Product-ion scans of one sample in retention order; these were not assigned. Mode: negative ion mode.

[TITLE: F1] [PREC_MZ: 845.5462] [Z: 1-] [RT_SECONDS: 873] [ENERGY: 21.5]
peak	m/z	intensity
1	93.9472	3
2	93.9524	6
3	219.2407	5
4	306.8026	3
5	417.8255	3
6	845.5476	100

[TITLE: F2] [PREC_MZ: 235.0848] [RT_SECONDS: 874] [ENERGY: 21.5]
peak	m/z	intensity
1	76.8980	23
2	90.9320	56
3	102.9317	29
4	106.9269	35
5	145.0158	100
6	146.9592	29
7	173.0108	26

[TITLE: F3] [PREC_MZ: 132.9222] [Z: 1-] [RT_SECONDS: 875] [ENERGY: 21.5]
peak	m/z	intensity
1	100.9322	6
2	115.9194	100
3	116.9196	5
4	116.9265	1
5	132.9221	19

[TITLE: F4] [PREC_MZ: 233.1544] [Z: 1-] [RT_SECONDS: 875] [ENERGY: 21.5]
peak	m/z	intensity
1	56.0789	1
2	83.0487	1
3	164.0622	1
4	225.7965	1
5	233.1540	100

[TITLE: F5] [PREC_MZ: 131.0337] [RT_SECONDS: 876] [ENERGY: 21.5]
peak	m/z	intensity
1	85.0642	36
2	87.0435	100
3	99.9242	22
4	113.9250	83
5	131.0338	36

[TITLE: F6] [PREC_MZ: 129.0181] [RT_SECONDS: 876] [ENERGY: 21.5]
peak	m/z	intensity
1	82.9242	35
2	85.0279	100
3	101.0229	59
4	129.0179	86

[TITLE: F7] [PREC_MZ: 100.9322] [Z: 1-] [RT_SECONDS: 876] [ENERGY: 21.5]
peak	m/z	intensity
1	69.9995	1
2	100.9322	100

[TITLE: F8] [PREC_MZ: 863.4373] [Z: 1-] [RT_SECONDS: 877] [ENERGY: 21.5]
peak	m/z	intensity
1	70.9240	14
2	214.0495	7
3	270.9659	10
4	453.1759	7
5	453.2836	8
6	508.2001	9
7	509.1988	11
8	511.2100	40
9	527.2087	13
10	535.2109	15
11	555.2010	100
12	579.2027	43
13	771.4266	84
14	863.4290	8

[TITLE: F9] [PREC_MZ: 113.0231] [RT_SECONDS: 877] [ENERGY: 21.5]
peak	m/z	intensity
1	59.0488	1
2	68.9943	100

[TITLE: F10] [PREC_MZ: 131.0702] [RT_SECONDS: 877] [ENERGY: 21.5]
peak	m/z	intensity
1	85.0644	36
2	87.0437	100
3	99.1027	13
4	99.9241	26
5	113.9250	89
6	131.0702	70

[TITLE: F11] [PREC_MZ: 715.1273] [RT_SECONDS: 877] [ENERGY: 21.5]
peak	m/z	intensity
1	140.0107	2
2	196.0373	1
3	255.2329	32
4	256.2364	4
5	279.2330	100
6	280.2364	14
7	434.2680	1
8	452.2785	7
9	453.2817	1

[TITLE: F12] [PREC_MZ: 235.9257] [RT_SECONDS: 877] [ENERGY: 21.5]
peak	m/z	intensity
1	91.9301	19
2	103.9192	24
3	146.8265	10
4	174.0087	17
5	176.0242	75
6	178.0402	100

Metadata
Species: Solanum lycopersicum
Acquired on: Thermo Q Exactive Plus Orbitrap
This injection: strain: Moneymaker; extract: isopropanol/chloroform/methanol lipid extraction; treatment: hypoxia (48 h waterlogging); method: C30 reversed phase, negative mode; material: roots; chromatography: Reversed phase; Thermo Accucore C30 (150 x 2.1mm,2.6um)
Project: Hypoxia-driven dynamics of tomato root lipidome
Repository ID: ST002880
